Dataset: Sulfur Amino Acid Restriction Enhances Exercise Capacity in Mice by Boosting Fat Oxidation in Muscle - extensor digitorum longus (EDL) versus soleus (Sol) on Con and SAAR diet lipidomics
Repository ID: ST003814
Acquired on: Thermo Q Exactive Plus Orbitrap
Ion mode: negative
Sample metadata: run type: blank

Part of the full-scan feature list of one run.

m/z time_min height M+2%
224.028 8.45 1.3e5 -
473.283 8.47 3.3e5 6
295.228 8.52 6.4e5 -
249.150 8.52 1.6e5 -
339.291 8.57 4.1e5 3
369.302 8.65 1.4e5 -
409.333 8.68 6.3e4 -
341.270 8.70 7.2e4 -
353.307 8.78 7.5e4 -
269.213 8.85 5.9e5 -
349.242 8.96 1.8e5 -
223.029 9.08 5.8e5 9
239.060 9.08 1.8e5 -
224.028 9.08 8.0e4 -
571.112 9.08 6.4e4 61
271.228 9.11 2.5e5 -
485.313 9.11 1.6e5 -
225.186 9.21 1.1e6 -
213.186 9.33 3.5e5 -
755.653 9.36 1.2e5 14
219.176 9.38 8.0e4 -
381.338 9.41 3.2e5 -
341.270 9.41 1.6e5 -
775.622 9.43 7.5e5 13
751.578 9.43 3.2e5 39
778.596 9.43 2.8e5 12
461.313 9.43 1.9e5 -
875.584 9.43 6.6e4 25
411.348 9.46 1.1e5 -
427.355 9.46 6.7e4 -
251.202 9.56 1.8e5 -
299.202 9.61 7.1e5 -
463.284 9.66 3.0e5 31
395.353 9.66 6.5e4 -
487.328 9.68 1.0e6 5
490.303 9.68 2.2e5 -
313.239 9.70 9.1e4 -
239.202 9.73 1.6e6 1
427.307 9.75 7.6e4 -
465.305 9.78 3.1e5 -
555.476 9.78 6.7e4 -
227.092 9.80 6.8e4 -
313.079 9.83 1.2e5 -
672.150 9.83 9.1e4 41
645.131 9.83 8.1e4 72
297.047 9.83 6.7e4 -
389.291 9.83 6.3e4 -
227.202 9.85 6.3e6 1
309.205 9.85 2.4e5 -
757.611 9.92 2.7e5 -
760.586 9.92 1.6e5 -
733.566 9.92 1.2e5 -
739.657 10.07 1.4e7 12
742.631 10.07 1.1e7 13
715.613 10.07 7.2e6 36
839.618 10.07 3.3e6 -
725.641 10.07 4.1e5 15
837.625 10.07 1.6e5 -
821.660 10.07 1.4e5 -
679.634 10.07 1.3e5 -
786.638 10.07 1.2e5 -
739.014 10.07 8.0e4 -
797.572 10.07 6.6e4 -
741.983 10.07 6.3e4 -
683.594 10.09 3.2e5 -
793.627 10.09 2.5e5 15
819.649 10.09 1.5e5 -
783.557 10.09 7.3e4 -
991.810 10.09 7.1e4 -
686.569 10.11 2.8e5 -
811.587 10.11 2.6e5 -
659.550 10.11 2.3e5 33
299.259 10.11 1.8e5 -
353.200 10.11 8.1e4 -
265.217 10.11 7.5e4 -
865.631 10.11 6.5e4 -
431.337 10.11 6.0e4 -
841.626 10.14 1.2e6 11
699.599 10.14 5.6e5 -
301.217 10.14 3.7e5 -
763.260 10.14 2.3e5 -
821.641 10.14 2.1e5 -
760.282 10.14 2.0e5 -
758.944 10.14 2.0e5 -
923.630 10.14 1.9e5 -
776.622 10.14 1.6e5 -
736.207 10.14 1.5e5 -
834.602 10.14 1.3e5 -
277.217 10.14 1.2e5 -
787.619 10.14 1.2e5 -
511.436 10.14 1.1e5 -
762.917 10.14 1.1e5 -
473.282 10.14 1.1e5 -
791.613 10.14 8.0e4 -
817.584 10.14 7.8e4 -
793.585 10.14 7.8e4 -
866.449 10.14 7.4e4 -
803.649 10.14 7.1e4 -
481.426 10.14 7.0e4 -
321.210 10.14 6.3e4 -
762.600 10.16 4.6e7 13
759.626 10.16 4.1e7 14
735.581 10.16 2.8e7 36
859.587 10.16 1.2e7 21
745.610 10.16 1.4e6 16
813.596 10.16 1.0e6 12
831.555 10.16 7.5e5 23
857.593 10.16 5.6e5 -
789.635 10.16 2.8e5 -
965.758 10.16 2.7e5 23
806.607 10.16 2.4e5 21
997.763 10.16 2.0e5 -
734.949 10.16 1.5e5 -
795.588 10.16 1.2e5 -
835.506 10.16 1.1e5 -
817.629 10.16 1.0e5 -
784.620 10.16 9.7e4 -
993.790 10.16 9.1e4 -
866.633 10.16 6.7e4 -
773.605 10.16 6.1e4 -
864.447 10.16 6.0e4 -
941.828 10.18 2.8e5 24
817.540 10.18 2.4e5 -
779.588 10.18 2.1e5 41
778.592 10.18 1.1e5 -
860.449 10.18 1.0e5 84
243.224 10.18 7.5e4 -
790.605 10.18 6.5e4 -
761.923 10.21 2.2e5 -
495.442 10.21 6.6e4 -
735.942 10.21 6.4e4 -
953.828 10.23 7.7e5 29
835.606 10.23 6.1e4 -
805.610 10.23 5.9e4 -
253.217 10.25 2.4e7 1
335.220 10.25 5.9e5 -
417.223 10.25 7.5e4 -
499.364 10.28 8.9e4 -
763.295 10.28 7.3e4 -
423.384 10.37 3.3e5 -
453.395 10.37 1.5e5 -
241.217 10.39 6.7e6 1
323.220 10.39 2.2e5 -
327.254 10.39 7.2e4 -
713.583 10.42 9.0e4 -
757.611 10.44 3.0e5 -
760.588 10.44 2.1e5 -
733.566 10.44 1.4e5 -
317.830 10.44 6.8e4 -
489.344 10.44 6.6e4 -
551.338 10.49 6.0e4 -
341.270 10.51 1.2e5 -
279.233 10.54 2.2e6 2
773.641 10.54 7.5e4 -
361.236 10.56 6.1e4 -
223.028 10.59 1.3e5 -
719.150 10.59 9.2e4 62
315.833 10.59 7.7e4 -
746.168 10.61 1.4e5 53
242.176 10.63 1.6e5 -
467.410 10.63 6.0e4 -
767.688 10.66 1.4e5 14
770.663 10.66 9.3e4 -
437.400 10.66 6.1e4 -
669.459 10.68 8.9e4 -
787.657 10.73 9.5e5 14
790.632 10.73 6.9e5 13
887.619 10.73 2.0e5 23
766.613 10.73 9.1e4 -
349.235 10.78 9.9e4 -
267.233 10.80 3.1e6 2
303.233 10.80 7.3e4 -
417.322 10.90 2.3e5 -
813.597 10.94 2.8e5 22
484.213 10.94 8.6e4 -
256.822 10.94 7.4e4 -
340.211 10.94 5.9e4 -
255.233 10.97 7.1e7 1
337.236 10.97 2.2e6 2
955.844 10.97 8.7e5 21
419.239 10.97 3.5e5 -
511.473 10.97 2.9e5 -
533.455 10.97 2.6e5 -
313.192 10.97 1.8e5 28
416.074 10.97 1.7e5 81
501.242 10.97 1.6e5 17
935.876 10.97 1.4e5 -
473.283 10.97 1.1e5 -
256.103 10.97 1.1e5 -
615.459 10.97 1.1e5 -
351.221 10.97 1.1e5 32
355.158 10.97 9.8e4 -
393.268 10.97 8.0e4 -
336.899 10.97 6.3e4 -
793.628 10.97 5.9e4 -
431.194 10.99 6.7e4 -
460.343 11.01 7.6e4 -
554.313 11.11 1.4e5 -
553.483 11.11 7.8e4 -
297.280 11.13 1.2e5 -
